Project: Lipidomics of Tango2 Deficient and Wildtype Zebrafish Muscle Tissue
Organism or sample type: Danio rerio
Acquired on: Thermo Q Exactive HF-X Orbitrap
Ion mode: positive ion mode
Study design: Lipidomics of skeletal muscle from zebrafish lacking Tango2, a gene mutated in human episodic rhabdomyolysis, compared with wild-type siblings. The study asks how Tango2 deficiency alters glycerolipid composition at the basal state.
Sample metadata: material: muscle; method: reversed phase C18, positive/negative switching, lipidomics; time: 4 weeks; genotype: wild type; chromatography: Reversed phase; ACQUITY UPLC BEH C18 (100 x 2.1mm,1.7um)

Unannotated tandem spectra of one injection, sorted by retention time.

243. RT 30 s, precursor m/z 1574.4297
239.095 1.000
299.062 0.959
359.029 0.654
225.043 0.626
355.070 0.517
167.056 0.495
285.009 0.291
221.085 0.266
149.045 0.261
300.063 0.260
360.031 0.216
356.073 0.182
240.096 0.164
301.062 0.122
344.977 0.121
281.053 0.112
415.039 0.111
226.044 0.099

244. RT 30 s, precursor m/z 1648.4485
299.062 1.000
239.095 0.970
225.043 0.755
359.028 0.597
167.056 0.550
355.071 0.547
149.045 0.304
221.084 0.281
285.010 0.278
300.063 0.261
360.030 0.202
218.836 0.185
240.096 0.185
429.089 0.183
226.044 0.142
281.052 0.141
415.035 0.139
356.071 0.132

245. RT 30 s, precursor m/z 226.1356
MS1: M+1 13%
226.136 1.000
208.125 0.009
151.089 0.006

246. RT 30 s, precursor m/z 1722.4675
239.095 1.000
299.062 0.911
225.043 0.663
359.029 0.578
355.070 0.513
167.056 0.480
149.045 0.296
221.085 0.295
285.010 0.257
300.063 0.246
240.096 0.197
217.755 0.144
360.029 0.139
415.035 0.130
356.071 0.129
344.977 0.125
281.052 0.121
429.092 0.105

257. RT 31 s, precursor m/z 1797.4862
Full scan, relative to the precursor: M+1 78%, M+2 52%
299.062 1.000
239.095 0.941
225.043 0.784
359.029 0.518
167.056 0.474
215.525 0.472
355.070 0.429
149.045 0.299
221.085 0.271
285.009 0.250
240.097 0.224
300.063 0.214
356.070 0.193
360.029 0.182
226.043 0.181
361.025 0.147
344.977 0.143
301.061 0.134

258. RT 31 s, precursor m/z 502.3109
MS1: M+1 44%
502.311 1.000
299.062 0.049
167.055 0.031
344.977 0.015
495.834 0.015
91.058 0.014
149.045 0.012
487.289 0.011
439.846 0.011
60.911 0.009
239.095 0.008
281.052 0.008
496.834 0.007
415.036 0.007
73.047 0.007
301.683 0.007
477.817 0.006
440.846 0.006

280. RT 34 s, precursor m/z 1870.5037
239.096 1.000
299.062 0.993
225.043 0.734
359.029 0.586
167.056 0.424
221.085 0.412
355.070 0.412
149.045 0.376
285.009 0.307
217.701 0.244
240.096 0.172
300.063 0.171
344.976 0.138
360.029 0.137
429.087 0.125
281.052 0.124
226.043 0.113
356.070 0.112

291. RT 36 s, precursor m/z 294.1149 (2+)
294.116 1.000
274.109 0.269
170.097 0.247
212.107 0.243
184.112 0.147
97.011 0.085
161.070 0.083
147.061 0.075
169.076 0.036
98.015 0.030
301.627 0.022
247.099 0.021
246.103 0.020
58.066 0.020
60.911 0.016
148.062 0.016
267.105 0.015
276.161 0.013

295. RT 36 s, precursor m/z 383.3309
343.135 1.000
363.142 0.476
383.331 0.255
344.139 0.089
364.145 0.045
210.090 0.045
360.029 0.036
81.070 0.031

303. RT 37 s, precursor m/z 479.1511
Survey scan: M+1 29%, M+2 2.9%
97.011 1.000
479.150 0.070

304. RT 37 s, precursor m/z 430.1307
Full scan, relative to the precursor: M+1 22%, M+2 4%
97.011 1.000
430.132 0.061

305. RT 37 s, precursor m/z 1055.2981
299.062 1.000
239.095 0.771
355.070 0.723
73.047 0.629
359.029 0.576
225.043 0.526
167.056 0.383
149.045 0.368
356.070 0.358
300.063 0.351
91.058 0.347
221.085 0.333
285.009 0.329
360.029 0.286
281.051 0.182
415.039 0.159
240.096 0.151
344.976 0.136

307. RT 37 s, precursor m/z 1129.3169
299.062 1.000
239.095 0.868
359.029 0.794
355.070 0.708
225.043 0.591
167.056 0.557
149.045 0.384
285.010 0.368
356.071 0.334
91.058 0.332
360.029 0.314
221.085 0.308
300.062 0.300
240.096 0.214
429.089 0.207
344.978 0.152
415.038 0.141
418.995 0.134

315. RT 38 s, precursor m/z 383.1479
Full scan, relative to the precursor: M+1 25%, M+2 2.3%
383.148 1.000
343.136 0.297
363.142 0.146
81.070 0.011
210.090 0.010
360.028 0.010
60.910 0.007

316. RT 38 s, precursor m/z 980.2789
299.062 1.000
359.029 0.753
239.095 0.596
355.070 0.470
73.047 0.468
225.043 0.425
167.056 0.415
91.058 0.330
149.045 0.294
285.010 0.261
429.089 0.231
415.037 0.211
221.085 0.208
344.977 0.179
281.051 0.165
216.933 0.141
341.017 0.115
418.996 0.066

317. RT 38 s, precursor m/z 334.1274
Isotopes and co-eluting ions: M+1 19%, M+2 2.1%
294.115 1.000
314.121 0.702
334.127 0.317
274.109 0.041

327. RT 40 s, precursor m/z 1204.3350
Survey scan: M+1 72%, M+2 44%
299.062 1.000
239.095 0.859
359.029 0.685
225.043 0.573
167.056 0.543
355.071 0.393
91.058 0.335
285.010 0.312
300.063 0.299
360.030 0.264
149.045 0.264
221.085 0.229
356.072 0.214
361.026 0.212
301.060 0.202
240.097 0.191
357.068 0.172
344.975 0.161

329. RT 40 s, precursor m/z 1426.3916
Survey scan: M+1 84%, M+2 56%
299.062 1.000
239.095 0.866
225.043 0.678
359.029 0.648
167.056 0.606
355.070 0.550
285.009 0.347
149.045 0.317
221.085 0.264
300.062 0.237
360.030 0.202
356.071 0.189
240.096 0.175
415.038 0.156
344.977 0.143
281.051 0.141
301.060 0.133
429.091 0.115

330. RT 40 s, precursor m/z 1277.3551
299.062 1.000
239.095 0.798
359.029 0.597
355.071 0.555
225.043 0.517
167.056 0.447
285.010 0.260
300.063 0.251
356.071 0.239
149.045 0.224
221.085 0.223
360.029 0.187
240.095 0.155
91.058 0.154
429.088 0.151
344.977 0.148
415.039 0.139
281.054 0.106

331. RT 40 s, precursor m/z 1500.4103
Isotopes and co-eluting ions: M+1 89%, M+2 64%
299.062 1.000
239.095 0.953
225.043 0.720
359.029 0.706
167.056 0.624
355.071 0.494
149.045 0.343
221.085 0.318
300.062 0.292
285.010 0.274
360.029 0.220
240.097 0.193
356.071 0.185
301.061 0.161
415.037 0.158
344.976 0.149
281.052 0.138
361.027 0.125

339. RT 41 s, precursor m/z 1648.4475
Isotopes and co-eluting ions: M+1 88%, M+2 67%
299.062 1.000
239.095 0.985
225.043 0.727
359.029 0.671
167.056 0.553
355.070 0.511
285.009 0.358
221.084 0.280
149.046 0.259
300.062 0.243
240.097 0.225
356.070 0.191
360.029 0.160
344.978 0.138
218.821 0.129
226.044 0.115
301.062 0.115
429.088 0.113

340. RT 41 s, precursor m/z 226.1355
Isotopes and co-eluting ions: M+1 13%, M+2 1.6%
226.136 1.000
208.124 0.008
151.089 0.006

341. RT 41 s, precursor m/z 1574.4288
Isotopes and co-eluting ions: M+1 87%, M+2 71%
299.062 1.000
239.095 0.929
225.043 0.710
359.029 0.570
355.071 0.511
167.056 0.483
285.010 0.314
221.085 0.291
149.045 0.259
300.064 0.233
356.071 0.192
360.028 0.184
240.095 0.167
344.977 0.140
281.052 0.137
429.091 0.136
226.044 0.126
415.036 0.125

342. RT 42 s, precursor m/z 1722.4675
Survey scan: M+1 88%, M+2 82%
299.062 1.000
239.095 0.933
225.043 0.742
359.029 0.584
167.056 0.520
355.071 0.479
221.085 0.316
149.045 0.299
285.010 0.268
300.063 0.232
240.096 0.167
356.072 0.151
226.044 0.151
415.036 0.131
360.031 0.129
217.753 0.129
281.051 0.122
429.090 0.096

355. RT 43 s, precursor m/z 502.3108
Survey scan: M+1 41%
502.311 1.000
299.062 0.039
167.056 0.023
495.837 0.018
439.844 0.016
344.977 0.013
91.058 0.011
496.833 0.010
149.045 0.010
487.291 0.010
415.035 0.009
382.215 0.007
73.048 0.007
479.829 0.006
281.049 0.006
89.060 0.006
239.096 0.005

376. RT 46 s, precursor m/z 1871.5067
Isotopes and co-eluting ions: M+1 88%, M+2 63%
239.095 1.000
299.062 0.799
225.043 0.646
359.029 0.472
167.056 0.427
217.608 0.353
355.070 0.302
285.010 0.272
221.084 0.271
149.045 0.254
300.064 0.239
360.027 0.215
240.096 0.187
356.070 0.157
226.044 0.152
344.974 0.135
301.061 0.121
281.052 0.109

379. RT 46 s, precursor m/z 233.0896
807.389 1.000
651.582 0.991
343.152 0.974
634.925 0.923

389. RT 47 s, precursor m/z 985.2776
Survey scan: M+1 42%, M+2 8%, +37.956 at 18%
91.058 1.000
167.055 0.801
301.061 0.738
73.048 0.722
299.062 0.697
239.096 0.683
361.026 0.587
225.044 0.488
359.030 0.472
360.031 0.452
300.064 0.430
241.093 0.406
355.068 0.405
149.045 0.360
240.097 0.353
362.027 0.292
356.072 0.287
285.011 0.281

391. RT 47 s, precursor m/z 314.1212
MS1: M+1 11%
294.115 1.000
314.121 0.148
274.109 0.104
217.188 0.054

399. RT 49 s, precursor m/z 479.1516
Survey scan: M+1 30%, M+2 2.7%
97.011 1.000
479.152 0.070

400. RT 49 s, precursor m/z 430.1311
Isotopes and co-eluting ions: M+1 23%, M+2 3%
97.011 1.000
430.132 0.062

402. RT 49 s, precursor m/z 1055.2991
299.062 1.000
355.070 0.823
239.095 0.766
73.047 0.688
359.029 0.674
225.043 0.505
167.056 0.458
356.071 0.385
149.045 0.379
300.063 0.379
285.010 0.368
91.058 0.310
221.085 0.307
360.029 0.286
240.096 0.203
415.038 0.198
281.051 0.161
344.976 0.152

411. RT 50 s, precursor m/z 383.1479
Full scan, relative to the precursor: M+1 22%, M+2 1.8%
383.148 1.000
343.136 0.304
363.142 0.149
210.090 0.012
360.030 0.009
81.070 0.008
60.911 0.007

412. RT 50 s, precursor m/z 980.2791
299.062 1.000
359.029 0.812
239.095 0.588
355.070 0.555
73.048 0.455
167.056 0.406
225.043 0.376
91.058 0.344
149.045 0.297
285.010 0.277
221.085 0.240
415.037 0.226
429.090 0.221
216.946 0.151
281.052 0.150
344.977 0.143
341.018 0.112
418.994 0.064

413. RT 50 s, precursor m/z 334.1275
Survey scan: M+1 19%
294.115 1.000
314.121 0.754
334.128 0.357
274.109 0.041

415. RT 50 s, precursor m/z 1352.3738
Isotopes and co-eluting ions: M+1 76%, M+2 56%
239.095 1.000
299.062 0.999
359.028 0.713
225.043 0.647
167.056 0.577
355.070 0.551
285.010 0.316
149.045 0.312
221.085 0.282
360.029 0.277
300.063 0.265
240.096 0.209
356.073 0.176
301.059 0.173
344.978 0.156
429.090 0.153
415.037 0.152
361.025 0.144

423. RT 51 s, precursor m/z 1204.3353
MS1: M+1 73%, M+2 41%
299.062 1.000
239.095 0.845
359.029 0.711
167.056 0.599
225.043 0.598
355.071 0.477
300.063 0.321
91.058 0.315
285.009 0.297
360.029 0.262
149.045 0.252
221.085 0.252
301.060 0.194
361.026 0.184
356.070 0.183
415.036 0.166
240.096 0.165
357.068 0.149

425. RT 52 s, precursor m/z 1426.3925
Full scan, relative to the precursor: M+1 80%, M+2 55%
299.062 1.000
239.095 0.972
225.043 0.675
167.056 0.646
359.029 0.639
355.071 0.597
149.045 0.322
285.010 0.308
221.085 0.305
300.063 0.302
240.096 0.231
356.070 0.208
360.030 0.198
226.044 0.163
344.976 0.155
281.052 0.149
361.027 0.146
301.059 0.144

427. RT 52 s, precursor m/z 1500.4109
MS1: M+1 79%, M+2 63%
299.062 1.000
239.095 0.973
225.043 0.677
359.029 0.650
355.070 0.606
167.056 0.536
221.085 0.336
149.045 0.321
285.010 0.305
300.062 0.278
356.071 0.201
240.095 0.199
429.091 0.173
360.028 0.172
361.028 0.138
415.038 0.137
226.043 0.130
344.978 0.128

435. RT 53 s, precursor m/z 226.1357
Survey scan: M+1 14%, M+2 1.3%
226.136 1.000
208.124 0.009
151.088 0.006

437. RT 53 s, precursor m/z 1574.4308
239.095 1.000
299.062 0.982
225.043 0.670
359.029 0.613
167.056 0.556
355.070 0.510
221.085 0.320
149.045 0.319
285.010 0.265
300.062 0.210
356.069 0.205
360.031 0.167
240.096 0.158
344.976 0.154
415.036 0.142
712.241 0.129
281.052 0.128
429.090 0.122

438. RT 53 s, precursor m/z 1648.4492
299.062 1.000
239.095 0.970
225.043 0.702
167.056 0.591
359.029 0.557
355.070 0.517
285.010 0.321
221.085 0.319
149.045 0.289
217.743 0.271
300.062 0.260
360.028 0.198
240.097 0.176
356.070 0.166
344.977 0.121
415.036 0.120
281.052 0.107
226.044 0.103

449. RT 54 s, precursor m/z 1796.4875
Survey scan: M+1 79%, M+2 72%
299.062 1.000
239.095 0.998
225.043 0.767
359.029 0.562
167.056 0.540
355.070 0.497
221.084 0.325
149.045 0.280
285.009 0.279
215.533 0.253
300.062 0.235
360.030 0.193
240.095 0.159
356.069 0.156
215.506 0.150
415.038 0.146
429.088 0.143
281.051 0.131

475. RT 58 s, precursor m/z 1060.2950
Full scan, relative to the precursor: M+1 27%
301.059 1.000
167.056 0.945
91.058 0.943
239.095 0.896
299.062 0.811
357.067 0.749
703.245 0.711
361.026 0.642
355.073 0.595
225.043 0.592
300.063 0.586
240.097 0.482
302.059 0.475
241.094 0.473
169.053 0.457
362.024 0.362
702.727 0.354
363.023 0.347

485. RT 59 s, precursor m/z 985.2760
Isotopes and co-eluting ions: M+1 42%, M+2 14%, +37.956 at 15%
91.058 1.000
73.047 0.774
301.059 0.769
239.094 0.748
299.062 0.659
167.056 0.658
361.028 0.656
240.095 0.591
357.069 0.480
359.028 0.467
360.029 0.440
300.064 0.415
149.045 0.414
241.094 0.409
225.043 0.404
356.068 0.379
417.035 0.299
355.072 0.281

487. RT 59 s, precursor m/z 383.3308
343.135 1.000
363.142 0.480
383.330 0.268
344.140 0.081
210.091 0.042
364.145 0.042
360.028 0.029
81.071 0.027

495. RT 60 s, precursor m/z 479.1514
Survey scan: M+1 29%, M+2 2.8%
97.011 1.000
479.152 0.065

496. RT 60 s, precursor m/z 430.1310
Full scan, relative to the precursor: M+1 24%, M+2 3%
97.011 1.000
430.131 0.058

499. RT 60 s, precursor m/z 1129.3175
299.062 1.000
239.095 0.918
359.029 0.892
355.070 0.796
225.043 0.728
167.056 0.577
285.010 0.421
91.058 0.418
221.084 0.375
356.070 0.375
300.063 0.375
360.030 0.364
149.045 0.337
240.096 0.270
429.090 0.245
430.088 0.171
281.052 0.157
344.977 0.149

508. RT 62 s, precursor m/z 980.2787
299.062 1.000
359.029 0.768
239.095 0.586
355.070 0.523
225.043 0.454
73.047 0.422
167.055 0.417
91.058 0.355
285.010 0.269
149.045 0.237
415.038 0.218
221.084 0.215
429.088 0.163
344.977 0.163
216.938 0.142
281.052 0.126
341.020 0.103
418.996 0.072

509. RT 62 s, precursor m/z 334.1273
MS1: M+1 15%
294.115 1.000
314.121 0.790
334.127 0.362
274.109 0.034

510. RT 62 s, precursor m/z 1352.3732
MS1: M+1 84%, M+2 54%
299.062 1.000
239.095 0.948
225.043 0.676
359.028 0.656
167.056 0.605
355.070 0.591
149.045 0.308
221.084 0.297
285.009 0.270
300.062 0.262
360.030 0.260
240.096 0.213
356.071 0.209
429.088 0.194
361.027 0.190
415.040 0.150
226.044 0.136
357.068 0.126

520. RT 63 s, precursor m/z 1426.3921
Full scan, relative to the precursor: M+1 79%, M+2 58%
299.062 1.000
239.095 0.960
359.029 0.762
225.043 0.698
167.056 0.621
355.070 0.586
149.045 0.344
285.010 0.318
300.063 0.314
221.085 0.289
360.030 0.210
240.096 0.197
344.976 0.177
356.072 0.167
415.034 0.157
301.060 0.143
281.051 0.140
357.068 0.131

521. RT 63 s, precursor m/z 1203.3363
299.062 1.000
239.095 0.763
359.029 0.666
355.070 0.590
225.043 0.578
167.056 0.539
91.058 0.297
285.010 0.295
221.085 0.271
149.045 0.265
300.062 0.261
360.030 0.255
356.070 0.251
240.095 0.187
429.088 0.163
344.978 0.150
415.035 0.120
226.043 0.120

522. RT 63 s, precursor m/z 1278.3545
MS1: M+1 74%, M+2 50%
299.062 1.000
239.095 0.921
225.043 0.632
167.056 0.613
355.070 0.603
359.029 0.573
285.009 0.379
149.045 0.284
300.063 0.260
221.084 0.243
360.030 0.239
301.061 0.221
91.058 0.205
240.095 0.205
356.070 0.201
344.976 0.196
361.027 0.186
357.068 0.157

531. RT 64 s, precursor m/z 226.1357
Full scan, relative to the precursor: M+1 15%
226.136 1.000
208.125 0.009
151.088 0.006
94.065 0.005

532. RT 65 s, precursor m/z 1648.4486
239.095 1.000
299.062 0.999
225.043 0.778
359.029 0.622
167.056 0.590
355.070 0.490
215.602 0.383
221.085 0.343
149.045 0.340
285.010 0.314
300.063 0.225
356.071 0.202
360.029 0.180
240.097 0.160
344.978 0.152
415.037 0.140
429.091 0.137
215.629 0.135

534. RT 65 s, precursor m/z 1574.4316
239.095 1.000
299.062 0.928
225.043 0.750
359.029 0.645
167.056 0.562
355.071 0.560
221.085 0.358
285.010 0.321
149.045 0.319
300.062 0.261
356.069 0.177
344.977 0.170
240.096 0.167
429.090 0.159
712.494 0.152
360.029 0.142
226.044 0.136
301.628 0.130

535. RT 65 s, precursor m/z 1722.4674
299.062 1.000
239.095 0.925
225.043 0.720
359.029 0.633
167.056 0.523
355.071 0.512
149.045 0.337
285.010 0.318
221.085 0.288
300.062 0.220
360.027 0.195
240.096 0.184
356.070 0.142
281.052 0.135
429.088 0.133
415.040 0.127
344.978 0.127
226.045 0.120

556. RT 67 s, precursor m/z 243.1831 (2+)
102.092 1.000
243.185 0.739
302.196 0.601
193.139 0.440
123.117 0.434
62.061 0.195
345.238 0.118
202.108 0.117
142.159 0.095
81.071 0.089
424.305 0.087
303.200 0.086
193.640 0.085
112.051 0.085
97.011 0.077
57.071 0.075
85.065 0.061
173.121 0.059
